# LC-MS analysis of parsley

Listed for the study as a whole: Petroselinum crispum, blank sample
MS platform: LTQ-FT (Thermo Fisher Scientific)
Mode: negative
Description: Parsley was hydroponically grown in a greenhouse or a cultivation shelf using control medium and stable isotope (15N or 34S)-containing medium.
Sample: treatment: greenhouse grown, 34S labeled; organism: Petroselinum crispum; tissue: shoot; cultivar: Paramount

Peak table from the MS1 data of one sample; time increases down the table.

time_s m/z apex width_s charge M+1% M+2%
1869 863.2446 6.3e5 25 1 40 11
1869 477.1252 3.8e5 31 1 18 5
1869 747.1974 2.6e5 17 1 34 9
1869 783.2557 1.6e5 22 1 37 10
1873 315.0722 2.0e5 35 1 13 -
1878 727.1933 3.4e5 35 1 31 9
1883 375.1662 1.5e5 22 1 19 -
1891 395.1923 1.9e5 20 1 19 -
1895 433.0988 5.0e5 37 1 18 4
1895 363.1662 2.0e5 20 1 17 -
1895 839.3182 1.9e5 16 1 39 13
1907 475.1454 1.1e6 33 1 22 5
1915 329.0878 2.9e5 30 1 15 3
1925 411.1507 7.9e5 23 1 18 -
1939 301.0566 3.9e5 41 1 13 -
1944 461.1301 3.2e5 27 1 21 4
1948 447.1140 1.4e6 33 1 20 4
1959 489.2188 2.3e5 18 1 21 5
1963 393.1769 1.7e5 21 1 18 -
1966 523.2031 1.8e5 28 1 25 -
1976 365.1454 4.0e5 20 1 16 -
1976 411.1509 2.6e5 20 1 19 3
1990 391.1610 9.9e5 21 1 19 -
1993 405.1767 1.5e5 21 1 24 -
1997 705.2604 7.2e5 18 1 35 23
2001 359.0984 9.1e5 21 1 16 3
2001 719.2026 4.7e5 15 1 34 8
2015 501.1248 2.7e5 27 1 23 7
2025 423.1508 1.5e6 23 1 19 4
2025 847.3075 2.8e5 16 1 41 13
2028 525.2186 2.9e5 23 1 25 -
2028 479.1817 1.8e5 26 1 21 5
2041 645.2605 1.5e5 18 1 29 -
2049 533.2452 2.3e5 18 1 24 -
2056 431.1557 2.8e6 20 1 22 5
2056 477.1616 4.9e5 20 1 23 -
2056 863.3172 3.4e5 16 1 42 17
2056 909.3236 1.8e5 16 1 46 18
2083 481.2287 2.0e5 15 1 22 -
2083 315.0722 1.7e5 32 1 14 -
2083 379.1613 1.7e5 19 1 17 -
2086 405.1767 7.5e5 19 1 20 -
2086 527.2348 4.7e5 23 1 24 6
2086 931.4025 2.1e5 15 1 43 13
2090 449.1666 7.0e5 19 1 21 -
2090 899.3399 5.2e5 19 1 43 13
2090 907.3070 2.2e5 15 1 42 -
2094 457.1352 3.4e5 20 1 25 -
2094 1061.3325 2.4e5 20 1 54 -
2094 503.1414 1.5e5 20 1 24 -
2098 611.1617 1.8e6 20 1 30 8
2098 459.2087 1.6e5 20 1 21 -
2103 1057.3025 4.8e5 16 1 51 -
2103 903.2761 3.9e5 16 1 44 -
2103 539.1985 2.2e5 19 1 24 7
2103 477.1620 2.0e5 20 1 23 -
2107 923.3033 2.9e5 15 1 43 -
2107 985.3396 1.6e5 15 1 47 -
2110 445.1351 6.5e6 24 1 20 4
2110 891.2764 5.7e6 16 1 42 14
2110 965.2786 2.8e5 19 1 50 14
2110 1337.4222 2.4e5 16 1 61 32
2114 731.2043 8.2e5 15 1 33 10
2114 881.3300 7.0e5 16 1 43 15
2116 813.3030 9.0e5 27 1 39 11
2116 895.3074 3.7e5 31 1 38 -
2119 793.3141 7.7e5 12 1 37 19
2122 393.1770 6.9e5 16 1 20 -
2122 367.1613 5.5e5 19 1 16 3
2122 413.1668 3.5e5 19 1 17 -
2122 653.2296 2.5e5 19 1 32 -
2122 633.2406 2.1e5 16 1 31 14
2122 863.2822 1.4e5 15 1 49 -
2125 449.1676 2.2e5 20 1 20 -
2125 405.1769 2.1e5 20 1 18 -
2125 481.1934 1.9e5 30 1 24 -
2125 503.1765 1.5e5 23 1 26 -
2125 817.3336 1.4e5 16 1 35 -
2129 285.0619 5.8e5 30 1 14 2
2129 417.1404 2.0e5 18 1 20 -
2129 539.2339 1.7e5 18 1 26 6
2151 299.0773 1.3e6 22 1 15 2
2151 599.1618 1.1e6 16 1 26 7
2151 687.2861 2.8e5 16 1 37 -
2151 433.2082 2.5e5 16 1 19 -
2151 773.2895 1.9e5 14 1 37 -
2154 623.2193 4.9e5 15 1 31 8
2157 717.1874 1.0e6 17 1 32 10
2157 323.1348 7.2e5 17 1 15 2
2157 741.2456 6.1e5 14 1 35 9
2159 417.1038 9.5e6 29 1 20 4
2159 835.2141 4.0e6 22 1 39 12
2173 609.1467 3.1e5 20 1 31 -
2173 843.2766 2.5e5 17 1 37 13
2173 1027.2557 1.9e5 12 1 48 -
2173 539.1985 1.9e5 20 1 24 -
2177 595.1671 5.2e5 22 1 31 8
2177 561.1462 1.6e5 22 1 27 -
2187 457.1351 3.6e5 19 1 24 5
2195 379.1611 1.8e6 20 1 18 3
2195 425.1664 1.1e6 26 1 18 4
2195 673.2917 1.0e6 17 1 32 8
2195 293.1243 7.6e5 20 1 13 -
2195 503.2345 2.3e5 20 1 25 -
2195 805.3336 2.3e5 17 1 36 -
2200 863.3759 3.4e5 16 1 41 -
2200 285.0619 1.9e5 33 1 13 -
2200 523.2032 1.7e5 30 1 23 -
2212 521.1879 2.9e5 18 1 24 -
2215 609.1460 2.3e6 14 1 32 8
2215 505.1923 3.4e5 22 1 24 -
2215 639.1558 3.0e5 14 - - -
2215 459.1875 2.7e5 14 1 22 -
2219 785.2886 1.1e6 17 1 44 13
2219 935.2451 8.5e5 14 1 49 15
2219 457.1352 5.2e5 21 1 23 5
2222 833.3083 3.6e5 16 1 42 17
2222 783.2330 2.6e5 17 1 41 -
2226 705.2610 5.9e5 18 1 31 8
2226 843.3338 2.9e5 16 1 45 -
2226 371.0985 2.6e5 25 1 15 -
2226 751.2666 2.4e5 15 1 40 -
2228 651.1926 1.3e7 18 1 34 9
2228 977.2924 4.8e6 18 1 50 17
2228 325.0931 4.5e6 21 - - -
2228 769.2583 6.1e5 18 1 39 -
2228 163.0402 2.9e5 25 1 11 -
2228 1303.3892 2.0e5 15 1 78 -
2228 563.2359 1.4e5 21 1 30 -
2231 809.3089 8.1e5 18 1 39 -
2231 483.2086 7.1e5 28 1 23 -
2236 1291.3541 1.7e5 15 1 71 -
2236 619.2242 1.6e5 12 1 33 -
2236 991.4032 1.5e5 14 - - -
2240 965.2556 1.6e6 13 1 48 16
2240 811.2767 3.3e5 13 1 45 -
2240 787.3032 2.7e5 22 1 34 -
2240 293.1243 1.5e5 19 - - -
2243 639.1564 3.0e6 14 1 31 8
2243 685.1619 1.1e6 14 1 32 10
2243 1279.3173 4.9e5 14 1 64 -
2243 485.1785 3.3e5 17 1 25 -
2247 497.1857 2.0e5 17 1 23 -
2247 857.1952 1.5e5 13 - - -
2253 373.1505 3.3e5 18 1 20 -
2262 593.1505 7.3e6 18 1 30 8
2262 531.1719 6.0e5 21 1 24 -
2262 1187.3086 4.3e5 18 1 63 24
2262 785.1906 3.6e5 21 1 39 -
2262 1055.3603 2.5e5 18 1 53 11
2262 1025.3129 2.5e5 18 1 50 -
2266 603.1931 2.9e5 19 1 29 -
2266 387.1663 2.1e5 22 1 21 -
2266 963.3342 1.7e5 19 1 47 -
2266 993.3821 1.5e5 22 1 46 21
2271 893.3662 4.2e5 22 1 41 19
2271 685.1622 3.5e5 18 1 35 -
2271 431.1561 3.3e5 22 1 22 -
2271 695.1465 2.1e5 18 1 33 -
2279 507.2081 1.4e6 46 1 24 -
2279 461.2029 1.0e6 37 1 24 5
2279 547.2609 2.0e5 16 - - -
2279 969.4168 1.4e5 35 1 49 20
2291 909.3595 3.3e5 16 1 43 -
2291 837.3394 1.6e5 19 1 36 -
2294 401.1453 7.3e6 22 1 20 4
2294 565.2502 1.3e6 19 1 27 6
2294 519.2446 6.8e5 19 1 27 5
2294 967.4028 4.1e5 19 1 48 -
2294 269.1033 3.7e5 19 1 12 -
2296 447.1506 5.1e6 16 1 21 4
2296 849.3013 2.1e6 16 1 42 13
2296 757.2555 5.2e5 15 1 53 15
2300 817.3124 2.6e5 13 1 43 22
2300 911.3770 1.6e5 31 1 46 12
2303 1097.2973 1.2e6 14 1 56 21
2303 737.2877 1.9e5 14 1 37 -
2306 695.1462 3.8e6 14 1 32 9
2306 651.1555 7.7e5 14 1 31 8
2306 1159.3693 3.2e5 11 1 58 -
2306 829.2196 2.7e5 14 1 42 -
2310 509.2241 8.7e5 23 1 23 -
2310 463.2187 5.5e5 23 1 25 4
2310 583.2028 3.9e5 19 1 33 -
2310 1213.3842 2.1e5 16 - - -
2310 1135.3703 1.8e5 16 - - -
2310 771.1973 1.8e5 16 - - -
2314 563.2349 1.1e6 19 1 28 -
2314 517.2294 9.0e5 16 1 28 -
2314 439.2185 6.4e5 16 1 21 -
2314 485.2241 6.2e5 20 1 21 -
2314 625.1780 1.6e5 16 1 30 -
2319 843.3303 6.0e5 16 1 42 16
2319 765.3185 5.1e5 16 1 41 11
2319 459.1509 3.6e5 20 1 23 -
2319 789.3179 3.3e5 22 1 40 -
2319 509.1514 1.6e5 20 1 21 -
2323 363.0922 2.3e5 16 - - -
2323 785.2488 1.8e5 15 1 39 -
2326 325.0931 2.1e6 27 1 15 2
2326 651.1938 1.2e6 18 1 33 8
2326 787.3049 1.7e5 27 1 39 -
2333 725.1564 7.1e6 20 1 35 10
2333 1051.2555 1.8e6 15 1 51 18
2333 1451.3199 6.5e5 15 1 73 31
2333 863.2976 3.6e5 20 1 45 14
2333 759.2717 1.9e5 20 - - -
2333 1088.2378 1.6e5 15 - - -
2336 681.1667 1.1e6 20 1 32 8
2336 583.2032 6.6e5 21 1 30 7
2336 519.1145 6.5e5 20 1 27 6
2336 769.2016 2.4e5 20 1 39 -
2336 1263.3603 1.6e5 16 - - -
2341 791.3346 1.9e5 17 1 37 -
2346 511.2394 4.9e5 18 1 21 6
2346 485.2241 4.9e5 18 1 24 -
2346 433.2083 4.7e5 18 1 21 -
2346 439.2186 4.5e5 23 1 20 -
2346 695.1468 4.4e5 18 1 34 -
2346 465.2341 2.3e5 18 1 23 -
2350 363.1664 2.5e5 18 1 19 -
2350 431.1924 2.0e5 23 - - -
2350 591.2872 1.5e5 18 - - -
2354 799.2082 1.4e6 19 1 43 14
2354 509.2240 5.1e5 23 1 24 -
2354 463.2189 2.3e5 23 1 22 -
2359 449.1090 1.6e5 23 1 19 -
2364 547.1670 4.4e5 23 1 25 -
2369 327.1087 7.4e5 21 1 16 2
2369 377.1820 4.7e5 18 1 19 -
2369 769.1989 2.5e5 21 1 38 -
2369 659.2923 2.0e5 18 - - -
2373 307.1024 1.6e5 24 1 15 -
2380 919.1987 2.7e5 13 1 40 14
2380 917.2016 1.5e5 13 1 42 -
2383 695.1463 1.7e6 17 1 32 9
2383 651.1563 7.3e5 17 1 32 8
2383 1081.3418 4.3e5 17 1 54 -
2383 223.0450 2.7e5 25 1 9 -
2383 1391.2985 1.9e5 14 - - -
2383 221.0491 1.5e5 29 1 8 -
2386 1077.3269 1.7e5 14 1 53 -
2386 857.1998 1.4e5 14 1 33 -
2391 431.1924 1.4e6 17 1 22 -
2391 381.1769 6.3e5 19 1 17 -
2391 629.2454 4.3e5 14 1 29 -
2391 427.1824 4.0e5 19 1 17 -
2391 893.4032 3.1e5 17 1 44 17
2391 385.1871 2.1e5 17 1 18 -
2391 889.3922 1.6e5 19 1 38 33
2394 507.2082 1.3e6 37 1 25 -
2394 461.2031 4.0e5 23 1 21 -
2401 725.1569 7.7e5 20 1 34 11
2401 531.1357 5.0e5 20 1 24 -
2401 681.1669 3.0e5 20 1 34 -
2401 487.1461 2.7e5 20 1 24 -
2405 523.2036 2.3e5 37 1 26 -
2405 477.1981 1.6e5 34 1 22 -
2410 427.2186 2.1e5 19 1 19 -
2417 505.1928 4.3e5 22 1 24 -
2421 725.1569 6.8e5 18 1 32 -
2421 503.1769 4.0e5 18 1 27 -
2424 433.2083 3.2e5 18 1 23 -
2428 509.2241 1.3e6 18 1 24 6
2428 553.1923 2.5e5 18 1 28 -
2428 629.2452 1.8e5 18 1 32 7
2432 463.2187 8.4e5 18 1 23 4
2435 381.1770 3.4e5 15 1 15 -
2435 427.1823 1.9e5 15 1 17 -
2439 379.1611 2.0e5 19 1 20 -
2443 503.1418 5.1e5 23 1 23 -
2443 497.2240 1.6e5 15 1 26 -
2447 365.1820 3.2e5 15 1 17 -
2447 569.2088 1.9e5 23 1 26 -
2451 583.2030 5.4e5 19 1 31 -
2454 549.1827 3.1e5 15 1 25 -
2458 463.2188 5.8e5 18 1 23 5
2462 781.1468 1.9e6 19 1 36 10
2462 433.2083 3.7e5 19 1 23 -
2462 693.1675 2.9e5 19 1 35 -
2465 361.1505 6.9e5 19 1 17 -
2465 825.3755 1.6e5 15 1 40 -
2469 775.3036 1.9e5 12 1 36 19
2473 369.1557 2.5e5 19 1 18 -
2485 811.1555 9.5e5 13 1 38 12
2494 367.1038 4.6e5 21 1 19 -
2494 411.0936 4.0e5 21 1 19 4
2494 547.2398 2.5e5 21 1 28 -
2494 823.1936 2.0e5 12 1 41 -
2498 338.0884 2.3e5 21 1 15 -
2501 589.1776 1.0e6 21 1 28 8
2501 827.2610 2.9e5 16 1 41 29
2506 415.1611 7.7e5 21 1 21 -
2515 507.2082 1.2e6 22 1 25 -
2515 901.3933 2.1e5 13 1 40 -
2515 307.1400 1.5e5 26 - - -
2519 439.1822 6.2e5 17 1 21 3
2519 337.0931 1.8e5 21 - - -
2523 523.2182 2.1e5 16 - - -
2523 683.2560 1.4e5 16 1 36 -
2527 391.1611 6.4e5 20 1 18 -
2527 345.1558 4.8e5 20 1 17 -
2527 717.2604 2.7e5 20 - - -
2527 679.1516 1.8e5 20 1 32 -
2531 371.0984 6.1e5 20 1 17 3
2531 511.2393 1.7e5 20 1 28 -
2535 609.1462 9.1e5 16 1 29 7
2539 517.1564 2.1e6 22 1 24 6
2539 979.3639 1.6e5 15 1 50 -
2543 509.2241 6.5e5 19 1 24 -
2543 463.2187 6.3e5 19 1 23 -
2543 981.3773 1.7e5 22 - - -
2550 377.1820 1.9e5 18 1 16 -
2550 545.2243 1.8e5 18 1 29 -
2554 505.1927 3.7e5 16 1 23 -
2554 523.2037 3.2e5 13 1 24 -
2554 459.1877 2.8e5 16 1 22 -
2557 597.1827 1.9e6 15 1 29 7
2557 749.2300 2.6e5 13 1 40 -
2557 849.3006 2.4e5 15 1 41 12
2560 923.2821 1.5e6 13 1 48 15
2560 785.2878 1.4e6 18 1 41 -
2560 789.3164 3.5e5 25 1 42 -
2560 779.3349 2.0e5 13 - - -
2560 373.1873 1.6e5 26 1 26 -
2560 827.2578 1.5e5 16 1 57 -
2560 741.2632 1.5e5 28 1 38 -
2562 787.3025 7.0e5 34 - - -
2565 651.1928 1.6e7 20 1 33 9
2565 743.2768 2.2e6 19 1 38 12
2565 915.2772 4.0e5 16 1 43 15
2565 589.1783 1.7e5 18 1 27 -
2565 845.3478 1.4e5 16 1 43 -
2567 325.0931 1.4e7 20 1 16 2
2567 769.2196 2.7e5 18 1 38 9
2567 977.2910 2.2e5 16 1 48 17
2570 737.1933 3.6e5 28 1 36 15
2570 788.3067 2.6e5 37 - - -
2570 841.2422 1.7e5 15 1 45 -
2572 933.2310 4.7e5 16 1 45 15
2572 799.3012 3.1e5 16 1 34 10
2572 797.2872 3.1e5 16 1 39 -
2572 857.2764 1.4e5 10 1 46 -
2575 607.1310 3.0e5 16 1 31 9
2575 780.2694 2.5e5 16 1 42 -
2577 791.3345 1.9e5 17 1 43 -
2580 829.3501 1.0e6 14 1 42 13
2583 549.2550 8.6e5 15 1 28 -
2583 503.2501 3.6e5 15 1 25 -
2583 593.2090 1.7e5 18 1 32 -
2587 545.1519 2.8e5 27 1 25 -
2587 915.3529 2.7e5 12 1 47 -
2587 371.1352 2.5e5 16 1 17 -
2587 695.2190 1.9e5 19 1 33 -
2587 337.0932 1.6e5 19 1 17 -
2590 367.1039 7.9e5 24 1 19 3
2593 411.0936 1.1e6 21 1 20 4
2593 823.1939 5.3e5 16 1 44 13
2596 511.2397 7.9e5 18 1 25 5
2596 873.3027 6.5e5 26 1 38 18
2596 465.2343 5.8e5 18 1 24 -
2596 877.3338 5.1e5 14 1 45 -
2596 959.3407 2.8e5 12 - - -
2596 681.1310 2.7e5 23 1 34 9
2600 547.2397 1.2e6 17 1 27 -
2600 725.1942 3.5e5 23 1 35 -
2600 1010.4519 1.4e5 12 - - -
2604 507.2083 1.2e6 31 1 25 -
2604 461.2031 8.5e5 31 1 24 5
2610 587.1980 3.9e5 18 1 29 -
2610 579.1356 2.2e5 18 1 27 -
2610 697.3653 2.0e5 21 1 35 11
2614 609.1463 3.0e5 16 1 30 -
2614 1051.3861 1.5e5 16 1 45 34
2618 565.1927 1.9e6 16 1 30 9
2618 589.1773 8.4e5 16 1 29 -
2618 549.2553 6.1e5 16 1 27 -
2618 385.1142 4.8e5 21 1 18 -
2618 761.2507 3.5e5 21 1 36 -
2618 503.2501 2.6e5 16 1 25 -
2618 591.1921 2.1e5 26 1 24 -
2618 905.3076 1.8e5 16 1 40 20
2618 1085.3860 1.7e5 16 - - -
2618 859.4179 1.7e5 64 1 41 20
2618 463.1850 1.5e5 16 - - -
2621 641.3020 3.6e5 21 1 33 -
2621 732.2145 1.8e5 17 - - -
2626 501.2374 2.1e5 18 1 29 -
2626 643.2240 1.6e5 18 1 30 -
2631 469.1353 1.9e6 23 1 23 5
2631 939.2760 3.0e5 18 1 49 -
2631 521.2020 1.7e5 18 1 26 -
2631 839.3347 1.6e5 13 1 45 -
2631 857.4034 1.5e5 49 - - -
2635 577.2895 1.6e5 18 1 37 -
2639 609.1463 2.9e5 18 1 32 7
2644 695.1816 3.9e5 18 1 36 9
2644 741.1876 2.8e5 18 1 38 -
2644 695.3492 2.1e5 28 1 36 -
2654 473.1674 2.3e5 19 - - -
